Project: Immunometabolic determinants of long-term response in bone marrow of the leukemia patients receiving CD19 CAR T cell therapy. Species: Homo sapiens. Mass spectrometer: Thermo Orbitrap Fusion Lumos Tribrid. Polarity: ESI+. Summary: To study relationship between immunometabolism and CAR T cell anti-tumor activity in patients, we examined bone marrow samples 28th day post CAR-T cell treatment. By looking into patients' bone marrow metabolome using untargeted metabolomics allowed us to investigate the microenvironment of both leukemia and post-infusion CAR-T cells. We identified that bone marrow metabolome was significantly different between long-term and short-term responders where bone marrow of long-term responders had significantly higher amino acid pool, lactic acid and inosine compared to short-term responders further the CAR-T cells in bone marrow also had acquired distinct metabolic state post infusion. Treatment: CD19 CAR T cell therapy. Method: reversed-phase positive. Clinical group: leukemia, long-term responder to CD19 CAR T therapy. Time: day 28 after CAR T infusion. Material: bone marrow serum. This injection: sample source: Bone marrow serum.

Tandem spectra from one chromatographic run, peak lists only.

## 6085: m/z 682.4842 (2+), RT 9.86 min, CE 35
[133.0854,100]; [145.1219,96]; [682.4824,85]
[189.1481,45]; [191.1273,40]; [203.1635,39]
[147.1011,39]; [131.1062,35]; [178.2915,33]
[103.0750,32]

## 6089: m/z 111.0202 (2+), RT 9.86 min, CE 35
[88.5030,100]; [116.9618,94]; [100.0110,89]
[134.9724,50]; [42.0337,39]; [97.5083,38]
[157.9884,26]; [75.9352,17]; [93.9457,5]
[58.9325,4]

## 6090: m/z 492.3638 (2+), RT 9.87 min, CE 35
[89.0595,100]; [159.1379,58]; [103.0752,46]
[133.0858,41]; [147.1015,30]; [191.1279,17]
[101.0959,16]; [101.0595,16]; [145.1222,15]
[87.0439,14]

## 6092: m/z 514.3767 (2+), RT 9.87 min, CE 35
[89.0594,100]; [133.0856,52]; [103.0751,44]
[159.1376,39]; [104.1067,28]; [147.1013,27]
[474.1573,25]; [184.0731,23]; [178.2866,20]
[191.1275,19]

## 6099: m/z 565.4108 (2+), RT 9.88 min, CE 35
[89.0594,100]; [145.1220,38]; [133.0856,29]
[103.0751,21]; [203.1638,19]; [101.0958,19]
[147.1013,18]; [159.1376,18]; [131.1063,15]
[191.1276,14]

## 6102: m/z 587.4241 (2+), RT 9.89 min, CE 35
[89.0593,100]; [133.0855,58]; [159.1375,56]
[103.0749,38]; [145.1218,32]; [147.1011,30]
[191.1272,23]; [203.1636,22]; [177.1117,21]
[101.0957,20]

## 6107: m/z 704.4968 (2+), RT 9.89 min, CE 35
[133.0854,100]; [704.4969,87]; [184.0729,76]
[159.1375,53]; [145.1219,36]; [103.0749,36]
[147.1011,35]; [177.1118,31]; [191.1273,24]
[101.0594,23]

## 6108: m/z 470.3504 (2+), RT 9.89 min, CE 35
[89.0595,100]; [159.1378,53]; [103.0751,51]
[133.0857,30]; [147.1014,30]; [145.1222,24]
[101.0959,19]; [191.1279,17]; [101.0594,17]
[203.1641,16]

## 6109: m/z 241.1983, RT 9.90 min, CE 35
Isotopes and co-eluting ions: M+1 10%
[75.0258,100]; [93.0363,67]; [116.0523,9]
[115.0570,9]; [241.1978,6]

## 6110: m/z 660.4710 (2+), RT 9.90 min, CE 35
[89.0594,100]; [133.0854,48]; [145.1219,46]
[660.4698,35]; [147.1011,22]; [189.1481,21]
[103.0749,21]; [191.1273,19]; [178.2930,19]
[101.0957,19]

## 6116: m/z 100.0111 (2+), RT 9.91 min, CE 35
[60.0442,100]; [43.0177,59]; [59.0602,34]
[178.2900,14]; [55.0540,14]; [42.0337,10]

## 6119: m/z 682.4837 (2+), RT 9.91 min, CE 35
[133.0854,100]; [682.4824,74]; [159.1375,57]
[145.1218,50]; [103.0749,39]; [147.1011,37]
[203.1637,35]; [178.2847,32]; [191.1272,31]
[177.1118,27]

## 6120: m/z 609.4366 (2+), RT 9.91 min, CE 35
[89.0593,100]; [133.0854,82]; [159.1374,55]
[103.0749,46]; [609.4360,32]; [147.1011,29]
[177.1116,27]; [191.1274,19]; [115.1113,17]
[101.0593,17]

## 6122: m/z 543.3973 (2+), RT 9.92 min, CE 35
[89.0594,100]; [145.1220,43]; [133.0856,26]
[103.0750,24]; [101.0958,22]; [159.1376,22]
[203.1637,21]; [147.1012,19]; [184.0731,14]
[131.1063,14]

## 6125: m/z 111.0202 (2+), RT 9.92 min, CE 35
[116.9617,100]; [88.5030,94]; [100.0110,85]
[134.9723,55]; [42.0337,41]; [97.5083,38]
[157.9884,27]; [75.9352,21]; [58.9325,6]
[93.9457,5]

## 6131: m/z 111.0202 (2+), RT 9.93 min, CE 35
[116.9617,100]; [88.5030,92]; [100.0109,86]
[134.9723,54]; [42.0337,39]; [97.5082,35]
[157.9883,28]; [75.9352,18]; [58.9325,6]
[100.5126,5]

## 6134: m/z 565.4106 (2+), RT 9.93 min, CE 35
[89.0595,100]; [159.1379,48]; [103.0752,42]
[133.0858,40]; [145.1222,22]; [147.1014,22]
[178.2878,19]; [101.0595,17]; [203.1642,16]
[101.0959,15]

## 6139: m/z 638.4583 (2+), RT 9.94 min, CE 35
[89.0593,100]; [145.1217,53]; [133.0854,46]
[178.2903,27]; [147.1011,26]; [203.1634,26]
[191.1272,24]; [638.4551,24]; [159.1373,23]
[103.0749,23]

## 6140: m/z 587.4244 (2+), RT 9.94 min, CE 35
[89.0594,100]; [133.0855,73]; [159.1375,53]
[103.0750,39]; [178.2896,32]; [147.1012,31]
[191.1273,28]; [145.1220,26]; [177.1116,24]
[587.4227,23]

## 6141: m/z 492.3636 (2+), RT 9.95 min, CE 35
[89.0594,100]; [133.0856,54]; [103.0750,52]
[159.1376,36]; [101.0593,29]; [149.6141,28]
[173.1534,25]; [147.1013,25]; [149.6038,20]
[87.0438,19]

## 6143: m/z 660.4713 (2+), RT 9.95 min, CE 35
[89.0593,100]; [660.4691,68]; [133.0854,68]
[159.1374,60]; [103.0749,39]; [145.1219,36]
[147.1010,33]; [191.1271,28]; [203.1634,26]
[177.1119,26]

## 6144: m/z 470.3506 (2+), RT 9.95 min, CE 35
[89.0594,100]; [103.0750,59]; [133.0856,41]
[159.1376,38]; [147.1012,29]; [101.0594,20]
[115.1113,19]; [173.1533,18]; [191.1275,16]
[87.0438,14]

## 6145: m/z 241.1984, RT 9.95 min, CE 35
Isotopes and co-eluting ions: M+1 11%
[75.0258,100]; [93.0363,69]; [116.0523,9]
[115.0570,9]; [241.1978,6]

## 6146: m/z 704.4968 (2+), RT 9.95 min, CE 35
[184.0729,100]; [133.0854,70]; [704.4988,48]
[159.1375,32]; [178.2849,25]; [103.0750,24]
[147.1011,23]; [191.1274,17]; [101.0594,17]
[177.1118,15]

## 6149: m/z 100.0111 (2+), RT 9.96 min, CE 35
[55.0540,100]; [43.0177,90]; [72.0805,51]
[77.0415,29]; [178.2906,24]; [58.0649,23]
[56.0493,23]; [44.0493,22]; [58.0285,20]
[44.0130,19]

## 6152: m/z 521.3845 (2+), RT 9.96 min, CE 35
[89.0595,100]; [145.1221,43]; [184.0733,36]
[103.0751,27]; [159.1378,25]; [101.0959,24]
[203.1641,21]; [133.0856,21]; [147.1014,20]
[131.1064,15]

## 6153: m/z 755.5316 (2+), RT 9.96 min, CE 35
[755.5342,100]; [184.0730,59]; [133.0855,55]
[159.1375,26]; [145.1219,25]; [103.0750,22]
[191.1275,19]; [147.1012,19]; [177.1118,19]
[203.1638,16]

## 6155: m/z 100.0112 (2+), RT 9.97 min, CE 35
[60.0442,100]; [43.0177,56]; [59.0601,40]
[55.0540,15]; [42.0337,14]; [178.2859,11]
[72.0805,7]

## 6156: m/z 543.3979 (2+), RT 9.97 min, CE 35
[89.0594,100]; [184.0730,55]; [159.1375,51]
[103.0750,45]; [133.0855,41]; [147.1012,26]
[145.1220,25]; [178.2851,18]; [101.0594,17]
[101.0957,17]

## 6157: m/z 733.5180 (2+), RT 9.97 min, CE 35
[733.5207,100]; [133.0854,92]; [184.0729,88]
[145.1219,74]; [147.1011,47]; [103.0750,44]
[191.1273,39]; [203.1636,35]; [131.1062,35]
[159.1375,33]

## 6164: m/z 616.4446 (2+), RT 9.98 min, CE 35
[89.0594,100]; [145.1219,57]; [133.0854,48]
[178.2904,39]; [159.1375,27]; [203.1636,27]
[616.4436,25]; [103.0749,23]; [147.1011,21]
[191.1274,18]

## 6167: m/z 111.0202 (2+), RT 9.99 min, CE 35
[116.9617,100]; [88.5030,93]; [100.0110,88]
[134.9723,50]; [42.0337,42]; [97.5083,39]
[157.9884,26]; [75.9352,19]; [58.9324,5]
[178.2887,5]

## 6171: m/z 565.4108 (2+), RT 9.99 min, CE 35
[89.0594,100]; [103.0750,48]; [133.0855,47]
[159.1376,44]; [147.1012,27]; [115.1114,20]
[173.1532,19]; [101.0594,17]; [87.0438,17]
[149.6124,16]

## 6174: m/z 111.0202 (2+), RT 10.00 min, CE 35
[88.5029,100]; [116.9616,86]; [100.0108,44]
[42.0337,36]; [97.5082,25]; [134.9721,20]
[75.9351,18]; [157.9881,8]; [58.9324,5]
[89.0046,4]

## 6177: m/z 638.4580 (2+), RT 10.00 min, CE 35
[89.0593,100]; [133.0854,67]; [159.1374,58]
[103.0749,37]; [638.4550,34]; [147.1011,32]
[203.1636,29]; [149.6191,25]; [145.1219,25]
[149.6087,24]

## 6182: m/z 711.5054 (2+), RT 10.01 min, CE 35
[133.0855,100]; [711.5052,93]; [145.1219,71]
[147.1012,47]; [159.1375,46]; [203.1637,40]
[103.0749,39]; [191.1273,35]; [101.0957,28]
[177.1117,28]

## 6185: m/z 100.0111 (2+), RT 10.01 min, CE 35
[55.0540,100]; [43.0177,98]; [72.0805,51]
[42.0337,30]; [44.0493,22]; [44.0129,22]
[58.0285,20]; [77.0415,19]; [56.0494,18]
[58.0650,18]

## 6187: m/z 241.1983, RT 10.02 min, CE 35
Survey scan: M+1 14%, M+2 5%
[75.0258,100]; [93.0363,66]; [115.0570,10]
[116.0523,9]; [241.1979,7]

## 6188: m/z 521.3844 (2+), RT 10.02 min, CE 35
[89.0594,100]; [159.1376,62]; [103.0750,55]
[184.0730,47]; [133.0856,41]; [147.1012,34]
[145.1220,22]; [101.0594,19]; [101.0958,17]
[191.1275,17]

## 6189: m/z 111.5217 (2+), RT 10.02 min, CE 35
[88.5029,100]; [116.9616,84]; [100.0109,52]
[42.0337,33]; [97.5082,24]; [134.9721,21]
[75.9351,16]; [157.9881,9]; [111.5188,9]
[89.0046,4]

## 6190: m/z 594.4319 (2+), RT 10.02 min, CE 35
[89.0594,100]; [145.1220,55]; [133.0855,36]
[147.1012,27]; [203.1637,27]; [159.1375,26]
[103.0750,24]; [101.0957,21]; [189.1482,18]
[191.1273,17]

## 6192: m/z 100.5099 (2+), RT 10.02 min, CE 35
[60.0442,100]; [43.0177,51]; [59.0602,31]
[55.0540,12]; [178.2866,9]; [42.0337,8]

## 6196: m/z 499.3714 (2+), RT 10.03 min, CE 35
[89.0595,100]; [159.1378,48]; [103.0751,41]
[145.1222,33]; [101.0959,26]; [203.1641,24]
[147.1015,24]; [133.0857,24]; [101.0595,19]
[131.1065,15]

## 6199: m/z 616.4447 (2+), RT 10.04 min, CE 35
[89.0594,100]; [159.1375,67]; [133.0854,59]
[103.0750,39]; [616.4439,36]; [147.1011,36]
[145.1218,31]; [191.1273,26]; [203.1636,23]
[101.0593,19]

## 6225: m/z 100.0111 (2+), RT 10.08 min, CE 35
[55.0540,100]; [43.0177,95]; [72.0805,57]
[42.0337,37]; [56.0493,24]; [44.0130,23]
[77.0415,23]; [58.0285,22]; [55.0177,19]
[57.0446,18]

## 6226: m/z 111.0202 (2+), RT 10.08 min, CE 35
[88.5029,100]; [116.9616,79]; [100.0109,49]
[42.0337,35]; [97.5082,28]; [134.9721,20]
[75.9351,16]; [157.9881,8]; [58.9324,4]

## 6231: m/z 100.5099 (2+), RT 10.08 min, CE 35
[60.0442,100]; [43.0177,66]; [59.0601,39]
[55.0540,18]; [42.0337,14]; [72.0805,7]
[178.2891,6]

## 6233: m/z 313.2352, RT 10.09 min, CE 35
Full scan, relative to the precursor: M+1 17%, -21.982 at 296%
[104.1066,100]; [86.0962,97]; [124.9998,71]
[184.0735,69]; [303.9861,66]; [78.0337,58]
[134.8405,56]; [148.0732,56]; [194.8595,54]
[125.1413,54]

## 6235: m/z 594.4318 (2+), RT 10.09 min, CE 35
[89.0594,100]; [159.1375,70]; [133.0855,65]
[103.0749,56]; [147.1013,48]; [149.6116,46]
[149.6222,34]; [145.1219,34]; [149.6016,32]
[191.1272,30]

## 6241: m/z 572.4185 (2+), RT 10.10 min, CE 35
[89.0594,100]; [159.1376,50]; [103.0750,41]
[133.0856,36]; [145.1220,30]; [147.1013,24]
[203.1638,20]; [101.0958,19]; [101.0594,17]
[131.1063,16]

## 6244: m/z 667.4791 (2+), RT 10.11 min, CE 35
[89.0594,100]; [133.0855,55]; [159.1375,50]
[145.1219,39]; [667.4777,38]; [103.0750,38]
[147.1012,31]; [203.1637,25]; [191.1273,25]
[101.0593,19]

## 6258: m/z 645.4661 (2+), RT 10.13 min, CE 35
[89.0594,100]; [145.1220,57]; [133.0855,47]
[159.1375,41]; [103.0750,39]; [184.0730,38]
[645.4660,33]; [147.1012,31]; [203.1637,30]
[101.0956,25]

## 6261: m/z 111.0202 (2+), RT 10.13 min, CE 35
[116.9617,100]; [88.5030,91]; [100.0110,89]
[134.9723,54]; [42.0337,41]; [97.5083,37]
[157.9883,28]; [75.9352,18]; [58.9325,5]
[93.9457,4]

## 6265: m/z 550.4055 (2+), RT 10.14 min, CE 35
[89.0594,100]; [159.1375,47]; [103.0750,36]
[145.1219,34]; [133.0855,25]; [101.0957,25]
[203.1637,25]; [147.1012,23]; [191.1274,19]
[101.0594,18]

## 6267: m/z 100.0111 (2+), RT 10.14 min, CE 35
[55.0540,100]; [43.0177,53]; [72.0805,33]
[178.2898,31]; [42.0337,30]; [44.0129,22]
[56.0493,19]; [58.0649,19]; [72.0441,19]
[58.0285,17]

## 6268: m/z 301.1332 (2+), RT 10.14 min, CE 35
[184.0733,100]; [86.0963,56]; [104.1069,56]
[240.0997,35]; [292.1273,25]; [124.9997,25]
[294.1104,19]; [91.0541,10]; [140.9845,10]
[163.0154,9]

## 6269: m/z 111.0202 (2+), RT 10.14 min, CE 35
[88.5030,100]; [116.9617,82]; [100.0110,52]
[42.0337,34]; [97.5083,24]; [134.9723,19]
[75.9352,15]; [157.9884,9]

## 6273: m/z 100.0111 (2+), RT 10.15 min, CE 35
[60.0441,100]; [43.0177,60]; [59.0601,48]
[55.0540,20]; [42.0337,13]; [178.2906,10]
[72.0804,6]; [44.0493,4]

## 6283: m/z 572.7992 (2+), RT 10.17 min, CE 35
[104.1069,100]; [184.0733,90]; [544.3390,72]
[601.2572,39]; [86.0963,23]; [526.3282,20]
[89.0596,20]; [600.2587,17]; [545.3424,16]
[602.2579,14]

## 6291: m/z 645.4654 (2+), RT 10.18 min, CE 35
[89.0593,100]; [133.0854,72]; [159.1374,70]
[147.1010,49]; [103.0749,49]; [178.2873,44]
[184.0729,43]; [145.1217,30]; [600.2582,30]
[645.4670,29]

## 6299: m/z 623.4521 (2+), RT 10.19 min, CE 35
[89.0594,100]; [159.1375,56]; [133.0855,55]
[103.0749,46]; [577.2563,43]; [145.1219,34]
[147.1012,32]; [203.1637,29]; [623.4517,26]
[178.2925,25]

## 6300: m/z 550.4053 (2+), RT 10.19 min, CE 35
[89.0594,100]; [271.9823,83]; [510.2115,71]
[159.1376,66]; [103.0750,59]; [133.0855,35]
[147.1012,32]; [215.9562,29]; [101.0594,24]
[184.0731,23]

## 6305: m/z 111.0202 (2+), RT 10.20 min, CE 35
[88.5029,100]; [116.9616,84]; [100.0108,53]
[42.0337,35]; [97.5082,26]; [134.9721,22]
[75.9351,14]; [157.9880,10]

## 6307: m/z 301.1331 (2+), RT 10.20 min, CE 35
[184.0732,100]; [86.0962,57]; [104.1067,56]
[240.0998,32]; [292.1273,29]; [124.9996,28]
[294.1107,20]; [91.0540,13]; [163.0153,10]
[140.9842,8]

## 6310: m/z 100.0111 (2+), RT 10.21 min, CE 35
[55.0540,100]; [72.0805,48]; [178.2857,46]
[43.0177,43]; [44.0493,28]; [42.0337,22]
[58.0649,18]; [83.0853,15]; [58.0285,15]
[56.0493,13]

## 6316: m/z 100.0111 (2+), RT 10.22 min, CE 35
[60.0442,100]; [43.0177,57]; [59.0601,47]
[55.0540,18]; [42.0337,13]; [72.0805,9]
[44.0493,5]

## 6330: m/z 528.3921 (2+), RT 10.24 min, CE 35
[89.0594,100]; [103.0750,66]; [159.1376,62]
[133.0855,33]; [147.1012,33]; [101.0594,21]
[205.1430,19]; [145.1219,18]; [115.1114,16]
[161.1167,16]

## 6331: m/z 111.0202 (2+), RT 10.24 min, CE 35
[88.5029,100]; [116.9616,87]; [100.0109,50]
[42.0337,33]; [97.5082,23]; [134.9721,21]
[75.9351,17]; [157.9880,9]; [58.9324,4]

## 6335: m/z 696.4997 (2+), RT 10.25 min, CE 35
[133.0855,100]; [159.1375,94]; [696.4985,72]
[103.0749,63]; [178.2910,60]; [147.1011,59]
[203.1635,43]; [145.1218,41]; [191.1274,34]
[101.0593,33]

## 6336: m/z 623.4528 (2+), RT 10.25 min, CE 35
[577.2579,100]; [89.0594,59]; [103.0750,35]
[104.1066,35]; [159.1375,34]; [133.0854,33]
[521.2299,22]; [578.2574,19]; [147.1010,18]
[184.0728,17]

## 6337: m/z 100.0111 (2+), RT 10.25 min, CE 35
[60.0442,100]; [43.0177,70]; [59.0602,51]
[55.0540,24]; [42.0337,18]; [178.2893,15]
[72.0805,9]; [44.0493,5]; [56.0493,4]

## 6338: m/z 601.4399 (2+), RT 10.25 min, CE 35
[89.0593,100]; [159.1375,92]; [104.1066,58]
[149.6138,53]; [103.0750,48]; [133.0854,43]
[147.1011,39]; [149.6236,38]; [149.6040,37]
[184.0731,36]

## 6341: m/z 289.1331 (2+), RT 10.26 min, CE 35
[240.0991,100]; [184.0729,96]; [86.0961,62]
[104.1067,49]; [124.9995,36]; [67.0540,26]
[338.1649,23]; [81.0696,22]; [95.0852,21]
[259.0012,21]

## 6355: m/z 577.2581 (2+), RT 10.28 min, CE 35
[577.2568,100]; [521.2300,24]; [104.1067,19]
[338.1645,16]; [86.0962,8]; [379.5872,7]
[184.0731,5]; [259.0011,4]; [518.1833,4]
[255.9538,3]

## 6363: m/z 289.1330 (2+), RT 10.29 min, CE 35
[240.0991,100]; [184.0730,98]; [86.0961,70]
[104.1066,49]; [124.9995,45]; [81.0695,35]
[259.0010,32]; [67.0540,30]; [149.6165,27]
[95.0852,25]

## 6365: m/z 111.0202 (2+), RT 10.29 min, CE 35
[116.9617,100]; [100.0110,99]; [88.5030,88]
[134.9723,58]; [42.0337,44]; [97.5083,37]
[157.9883,31]; [75.9352,18]; [58.9325,5]
[93.9457,5]

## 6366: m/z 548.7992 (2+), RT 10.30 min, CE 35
[104.1069,100]; [184.0732,86]; [520.3388,60]
[577.2570,40]; [502.3286,32]; [548.7994,29]
[86.0963,22]; [576.2584,18]; [521.2302,15]
[521.3420,14]

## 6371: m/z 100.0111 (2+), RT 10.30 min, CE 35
[55.0540,100]; [43.0177,67]; [72.0805,47]
[42.0337,22]; [44.0493,21]; [56.0492,18]
[58.0649,17]; [58.0284,16]; [83.0853,15]
[77.0417,11]

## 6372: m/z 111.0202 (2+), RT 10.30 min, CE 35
[88.5030,100]; [116.9618,76]; [100.0110,48]
[42.0337,30]; [97.5083,23]; [134.9723,19]
[75.9352,15]; [157.9884,8]; [89.0047,4]
[58.9325,4]

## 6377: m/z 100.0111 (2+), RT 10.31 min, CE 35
[60.0441,100]; [43.0177,59]; [59.0601,50]
[55.0540,23]; [42.0337,15]; [72.0805,9]
[178.2848,8]

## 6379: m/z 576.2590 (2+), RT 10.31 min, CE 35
[576.2582,100]; [104.1065,50]; [184.0728,15]
[147.0799,13]; [86.0960,12]; [379.0878,11]
[314.0291,9]; [547.2211,9]; [517.1849,9]
[178.2842,7]

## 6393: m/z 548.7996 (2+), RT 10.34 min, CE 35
[184.0732,100]; [104.1067,96]; [520.3404,40]
[578.2592,33]; [521.3438,25]; [86.0962,24]
[502.3302,20]; [577.2590,19]; [503.3337,15]
[550.3076,11]

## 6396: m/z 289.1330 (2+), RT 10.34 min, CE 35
[240.0994,100]; [184.0731,91]; [86.0961,61]
[104.1067,47]; [124.9995,44]; [67.0540,29]
[81.0696,29]; [338.1652,24]; [95.0852,21]
[181.0259,17]

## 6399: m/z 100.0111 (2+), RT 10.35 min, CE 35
[60.0442,100]; [43.0177,68]; [59.0602,58]
[55.0540,25]; [42.0337,15]; [72.0805,11]
[44.0493,6]; [44.0130,5]; [56.0492,4]

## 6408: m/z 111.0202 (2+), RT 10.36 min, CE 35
[116.9617,100]; [100.0110,90]; [88.5030,88]
[134.9723,54]; [42.0337,42]; [97.5083,33]
[157.9883,29]; [75.9352,19]; [58.9324,6]
[79.4975,4]

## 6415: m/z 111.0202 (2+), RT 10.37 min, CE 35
[88.5030,100]; [116.9617,80]; [100.0110,50]
[42.0337,33]; [97.5083,25]; [134.9723,21]
[75.9352,15]; [157.9883,8]; [58.9325,4]

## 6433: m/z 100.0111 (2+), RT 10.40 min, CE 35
[55.0540,100]; [43.0177,55]; [72.0805,52]
[44.0493,23]; [58.0649,18]; [58.0286,11]
[72.0442,11]; [83.0854,11]; [77.0416,10]
[56.0493,9]

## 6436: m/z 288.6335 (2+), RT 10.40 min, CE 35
[184.0731,100]; [240.0992,83]; [104.1067,47]
[86.0962,44]; [149.6096,35]; [149.6203,32]
[124.9994,32]; [81.0696,26]; [149.5999,23]
[95.0853,19]

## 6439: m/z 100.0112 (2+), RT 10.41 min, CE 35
[60.0442,100]; [43.0177,60]; [59.0601,54]
[55.0540,25]; [42.0337,14]; [72.0805,10]
[178.2833,9]; [178.2934,8]; [44.0493,4]

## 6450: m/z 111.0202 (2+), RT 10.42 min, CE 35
[116.9617,100]; [100.0109,87]; [88.5030,81]
[134.9723,50]; [42.0337,41]; [97.5082,37]
[157.9883,30]; [75.9352,18]; [58.9324,5]
[93.9457,4]

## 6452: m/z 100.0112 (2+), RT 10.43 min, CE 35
[60.0442,100]; [59.0601,78]; [43.0177,72]
[55.0540,27]; [42.0337,25]; [72.0805,10]
[178.2930,7]; [178.2832,7]; [44.0129,5]
[44.0493,5]

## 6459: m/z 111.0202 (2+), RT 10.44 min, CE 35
[88.5030,100]; [116.9618,86]; [100.0110,52]
[42.0337,34]; [97.5083,23]; [134.9723,22]
[75.9352,17]; [157.9884,10]; [58.9325,5]
[89.0047,4]

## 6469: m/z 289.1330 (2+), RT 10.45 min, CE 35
[240.0992,100]; [184.0730,94]; [86.0962,61]
[104.1067,54]; [124.9995,40]; [81.0696,32]
[95.0852,30]; [67.0540,29]; [259.0007,26]
[338.1646,26]

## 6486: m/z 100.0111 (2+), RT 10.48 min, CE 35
[55.0540,100]; [72.0805,49]; [43.0177,30]
[44.0493,21]; [83.0851,16]; [77.0414,14]
[58.0649,14]; [44.0129,14]; [42.0337,12]
[56.0492,10]

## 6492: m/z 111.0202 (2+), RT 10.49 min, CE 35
[116.9617,100]; [100.0110,94]; [88.5030,88]
[134.9723,54]; [42.0337,44]; [97.5083,40]
[157.9883,31]; [75.9352,19]; [93.9457,5]
[58.9324,5]

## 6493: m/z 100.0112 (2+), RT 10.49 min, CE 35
[60.0442,100]; [43.0177,76]; [59.0602,75]
[55.0540,36]; [42.0337,20]; [72.0805,16]
[44.0493,6]; [77.0415,5]; [178.2857,4]

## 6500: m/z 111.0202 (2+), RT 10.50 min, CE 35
[88.5030,100]; [116.9617,79]; [100.0110,48]
[42.0337,33]; [97.5083,22]; [134.9723,21]
[75.9352,17]; [157.9884,9]; [58.9325,4]

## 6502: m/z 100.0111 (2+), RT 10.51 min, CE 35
[60.0441,100]; [59.0601,76]; [43.0177,66]
[55.0540,27]; [42.0337,22]; [72.0805,11]
[149.6159,10]; [149.6056,8]; [44.0493,6]
[149.6258,6]

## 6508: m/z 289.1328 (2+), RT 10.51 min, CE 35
[184.0730,100]; [240.0992,91]; [86.0962,45]
[104.1066,43]; [149.6174,41]; [149.6070,36]
[124.9995,33]; [259.0012,28]; [81.0696,27]
[67.0540,25]

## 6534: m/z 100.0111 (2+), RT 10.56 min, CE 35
[55.0540,100]; [72.0805,55]; [43.0177,34]
[44.0493,24]; [72.0441,12]; [83.0852,12]
[42.0337,12]; [77.0414,10]; [56.0493,8]
[178.2891,8]
